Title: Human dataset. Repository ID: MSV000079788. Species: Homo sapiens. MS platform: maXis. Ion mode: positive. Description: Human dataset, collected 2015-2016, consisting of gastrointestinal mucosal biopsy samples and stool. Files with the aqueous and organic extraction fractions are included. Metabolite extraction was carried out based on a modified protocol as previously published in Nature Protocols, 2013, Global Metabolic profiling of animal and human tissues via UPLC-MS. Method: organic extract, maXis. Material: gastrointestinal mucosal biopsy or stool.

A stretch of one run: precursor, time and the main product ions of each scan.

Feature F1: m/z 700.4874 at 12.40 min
strong (>30%): 337.2545
medium (5-30%): 184.0628 263.2228 279.2520 311.2388 338.2571 364.2402 365.2432 561.4900
weak (<5%): 95.0790 105.0628 109.0948 121.0944 135.1102 149.1269 155.0021 161.1220 245.2128 266.2676 267.2737 281.2572 306.2626 339.2635 438.2698 559.4672 560.4843 563.4584 563.4879

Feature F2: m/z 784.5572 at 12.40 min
strong (>30%): 184.0688
medium (5-30%): 124.9949 185.0692 784.5548
weak (<5%): 186.0700

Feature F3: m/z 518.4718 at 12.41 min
strong (>30%): 262.2417
medium (5-30%): 125.0093 135.1086 191.1786 201.9148 220.0983 222.8494 233.2254 234.2147 236.2238 250.2431 252.2592 263.2451 264.2591 280.2511 281.2595 419.3440 453.2463
weak (<5%): 109.0978 141.1213 162.8890 166.9888 184.0661 199.1254 251.2456 260.9895 266.2695 515.3206

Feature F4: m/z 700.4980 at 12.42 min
strong (>30%): 337.2596 338.2628
medium (5-30%): 109.0972 119.0791 123.1106 135.1101 147.1111 161.1233 184.0654 263.2254 264.2271 266.2735 279.2552 311.2455 339.2697 364.2457 365.2472 438.2746 559.4836
weak (<5%): 97.0607 121.0987 163.1402 175.1438 261.2501 280.2562 306.2631 313.2523 560.4893

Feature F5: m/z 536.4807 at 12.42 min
strong (>30%): 262.2423
medium (5-30%): 250.2415 263.2441 264.2555 280.2519
weak (<5%): 236.2274 251.2452 256.2553 281.2562 518.4713

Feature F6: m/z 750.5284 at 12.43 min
strong (>30%): 361.2660 387.2816
medium (5-30%): 119.0825 121.0986 131.0829 133.0981 184.0691 203.1742 266.2778 279.2616 362.2699 364.2528 388.2848 390.2686 609.5086 610.5178 611.5252
weak (<5%): 107.0828 135.1138 145.0990 147.1141 157.0973 185.0742 280.2639 305.2768 356.2888 385.2667 389.2895

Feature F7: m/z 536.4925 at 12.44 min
strong (>30%): 262.2480 264.2633
medium (5-30%): 236.2328 250.2464 251.2496 263.2504 280.2589 282.2701
weak (<5%): 121.1019 133.0982 135.1180 149.1263 163.1438 230.9079 234.2168 252.2626 254.2509 256.2594 265.2664 283.2814 500.4716 501.4771 518.4772 519.4817

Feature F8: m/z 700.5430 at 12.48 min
strong (>30%): 337.2812
medium (5-30%): 263.2424 266.2890 279.2744 338.2841 364.2689 559.5196
weak (<5%): 109.1034 121.1036 123.1190 133.1046 135.1185 149.1353 184.0782 261.2644 280.2786 306.2851 311.2643 339.2882 365.2726 438.3085 560.5238

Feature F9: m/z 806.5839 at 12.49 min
strong (>30%): 184.0774
medium (5-30%): 146.9845 601.5320 623.5137 624.5156 747.5063 748.5117 806.5839
weak (<5%): 185.0800 625.5185 749.5209

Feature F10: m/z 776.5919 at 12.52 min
strong (>30%): 184.0813 387.3051
medium (5-30%): 95.0901 107.0897 119.0907 121.1059 125.0071 133.1044 135.1233 145.1061 146.9872 161.1350 203.1859 293.3100 361.2849 385.2871 386.2955 388.3059 389.3217 390.2982 392.2953 575.5257 597.5092 635.5709 636.5648 719.5290 721.5063 773.5576

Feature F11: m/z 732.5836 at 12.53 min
strong (>30%): 184.0808
medium (5-30%): 589.5424 590.5491
weak (<5%): 109.1056 149.1389 151.1573 185.0847 186.0837 252.2513 253.2712 327.3028 591.5464

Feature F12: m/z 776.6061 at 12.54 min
strong (>30%): 184.0843 387.3130 388.3172
medium (5-30%): 105.0749 120.9742 121.1102 135.1266 145.1087 146.0074 146.9909 147.1264 164.0193 293.3215 305.3051 305.3454 385.2984 386.3080 389.3270 390.2992 391.3052 464.3429 597.5251 635.5821 636.5740 721.5236 730.5245 731.5339 773.5769

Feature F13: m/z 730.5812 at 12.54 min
strong (>30%): 184.0850 589.5538
medium (5-30%): 185.0900 337.2959 338.2949 586.5630 590.5579
weak (<5%): 95.0893 97.1049 113.1419 121.1052 125.0060 161.1422 175.1586 253.2691 265.2688 306.2974 328.3095 339.3084 418.0287 550.5883 585.5634 587.5731 591.5661

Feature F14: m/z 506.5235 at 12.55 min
strong (>30%): 250.2682
medium (5-30%): 55.9971 109.1070 135.1272 141.0626 238.2655 238.7523 239.2747 250.2994 251.2710 251.3036 252.2792 264.2814 265.2803 268.2806 269.2833 271.2733 280.2851 281.3144 282.2955 298.2901 365.2842 467.0791 501.7685 504.1669
weak (<5%): 173.0896 363.3071 367.3082

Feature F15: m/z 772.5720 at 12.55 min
strong (>30%): 184.0841
medium (5-30%): 121.1102 146.0063 149.1440 163.1587 164.0174 177.0004 185.0886 186.0901 292.3184 387.3163 390.3011 609.5580 627.5710 628.5780 629.5764 631.5475 632.5403 729.5251 730.5300 768.6238 769.6134 772.5687
weak (<5%): 133.1102 265.2694 337.2987 385.3008 585.5148

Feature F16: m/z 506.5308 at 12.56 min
strong (>30%): 250.2713
medium (5-30%): 238.2719 251.2751 252.2856 264.2888 268.2827 269.2913
weak (<5%): 94.0678 109.1084 109.9697 119.8419 121.1074 135.0550 167.0132 172.8330 197.2064 207.2180 236.2558 239.2735 249.1026 253.2485 253.2802 265.2915 265.3280 282.2980 283.3253 331.2259 463.4275

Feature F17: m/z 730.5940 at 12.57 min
strong (>30%): 184.0871 589.5610
medium (5-30%): 135.1289 149.1488 185.0908 307.3046 337.2983 338.3026 339.3081 390.3061 586.5688 587.5781 590.5652 591.5683
weak (<5%): 95.0915 107.0933 109.1083 110.1136 123.1253 133.1110 161.1456 175.1615 253.2725 263.2585 306.3031 328.3223 391.3095 585.5667

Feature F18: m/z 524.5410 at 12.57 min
strong (>30%): 250.2720
medium (5-30%): 238.2704 251.2746 264.2876 268.2831
weak (<5%): 236.2544 252.2811 265.2924 269.2872 282.3005

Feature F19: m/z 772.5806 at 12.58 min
strong (>30%): 184.0860
medium (5-30%): 109.1090 133.1108 161.1429 164.0201 185.0902 186.0928 387.3173 627.5831 628.5833 629.5879 729.5375 772.5831
weak (<5%): 120.9744 125.0086 146.9946 177.0042 187.0970 339.3170 361.2979 416.3236 589.5670 609.5648 635.5832 649.5778 730.5383 768.6372 769.6368

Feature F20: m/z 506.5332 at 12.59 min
strong (>30%): 250.2719
medium (5-30%): 238.2704 251.2774 252.2867 264.2891 265.2974 268.2838
weak (<5%): 83.0839 121.1127 149.1434 152.1640 167.8602 232.2586 236.2259 236.2548 239.2772 252.9871 253.3033 254.2692 256.2856 262.2780 270.9571 282.2993 285.3141 320.3061 488.5173 504.2512 506.5340

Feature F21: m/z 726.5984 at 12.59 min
strong (>30%): 337.3009 361.3024
medium (5-30%): 95.0941 107.0923 121.1110 123.1253 129.0646 147.1287 149.1434 189.1789 203.1942 266.3071 269.2459 279.2915 292.3196 305.3108 330.3081 338.3032 339.3147 362.3071 364.2900 365.2961 390.3072 391.3097 583.5540 585.5711 586.5710 589.5643

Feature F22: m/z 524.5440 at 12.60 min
strong (>30%): 250.2729
medium (5-30%): 238.2709 251.2754 264.2891 268.2845
weak (<5%): 236.2562 239.2749 252.2835 256.2825 265.2923 269.2871 506.5316

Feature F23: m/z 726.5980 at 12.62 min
strong (>30%): 337.2994 361.3008
medium (5-30%): 95.0921 107.0947 119.0938 121.1110 133.1115 135.1271 149.1436 163.1584 175.1636 203.1951 263.2582 266.3046 279.2893 292.3216 338.3031 339.3137 362.3055 363.3153 364.2884 390.3061 585.5668 586.5696 589.5593
weak (<5%): 105.0771 145.1104 330.3061

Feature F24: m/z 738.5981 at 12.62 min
strong (>30%): 361.3008 362.3017 601.5640
medium (5-30%): 91.0615 95.0914 109.1070 119.0930 121.1120 133.1094 143.0951 146.9905 149.1069 157.1162 158.1207 163.1578 171.1298 175.1589 184.0872 203.1966 280.3197 285.2430 293.3085 363.3057 378.3037 597.5676 599.5775 602.5573 681.5355

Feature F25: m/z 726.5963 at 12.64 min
strong (>30%): 337.2978 361.3002
medium (5-30%): 109.1082 121.1109 133.1090 135.1252 263.2567 266.3023 292.3204 306.3035 338.3018 339.3108 362.3047 363.3132 364.2876 390.3047 585.5652 587.5784 589.5572
weak (<5%): 107.0928 123.1250 129.0661 161.1435 175.1611 189.1800 245.2420 279.2900 586.5703

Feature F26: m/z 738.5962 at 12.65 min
strong (>30%): 184.0854 361.2993 362.3022 378.3037
medium (5-30%): 93.0754 109.1068 119.0930 131.0936 133.1107 147.1325 149.1086 157.1114 171.1309 187.1626 203.1938 263.2537 264.2839 269.2469 280.3176 293.3055 330.3045 379.3085 452.3476 597.5681 598.5673 599.5676 601.5579 681.5203

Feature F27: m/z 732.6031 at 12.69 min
strong (>30%): 184.0869 589.5604
medium (5-30%): 107.0923 125.0089 185.0889 337.2965 339.3070 340.3129 588.5893 590.5677
weak (<5%): 125.1435 137.1429 137.1651 139.0503 148.0908 150.1492 163.1614 177.1663 189.1810 247.2592 265.2748 266.9619 311.3525 327.2971 338.3056 549.3800 591.5698 732.6016

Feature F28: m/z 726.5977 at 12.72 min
strong (>30%): 337.2988 363.3172
medium (5-30%): 109.1109 121.1103 123.1253 133.1113 263.2558 266.3025 279.2883 292.3211 306.3033 338.3029 339.3145 361.2993 362.3048 364.2856 364.3210 390.3064 585.5686 586.5697 587.5765
weak (<5%): 105.0769 135.1268 163.1619 175.1586 203.1931 391.3084 588.5856

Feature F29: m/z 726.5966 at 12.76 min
strong (>30%): 337.2985 363.3149
medium (5-30%): 95.0916 109.1095 121.1096 123.1262 129.0624 133.1102 135.1280 161.1434 266.3028 267.3033 279.2888 292.3226 306.3064 335.2814 338.3021 339.3124 361.2990 362.3061 364.2901 364.3181 365.3172 390.3036 391.3098 585.5677 586.5677 587.5790

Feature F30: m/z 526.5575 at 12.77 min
strong (>30%): 242.2654 252.2864 266.3018 270.2995 284.3149 508.5473 509.5510
medium (5-30%): 107.0932 109.1155 123.1266 134.0979 149.1476 175.1456 185.1201 210.2477 238.2701 250.2777 254.2992 256.2831 271.3008 272.3024 273.1723 285.3149 289.3225 302.3255 341.3338 491.5354 492.5906
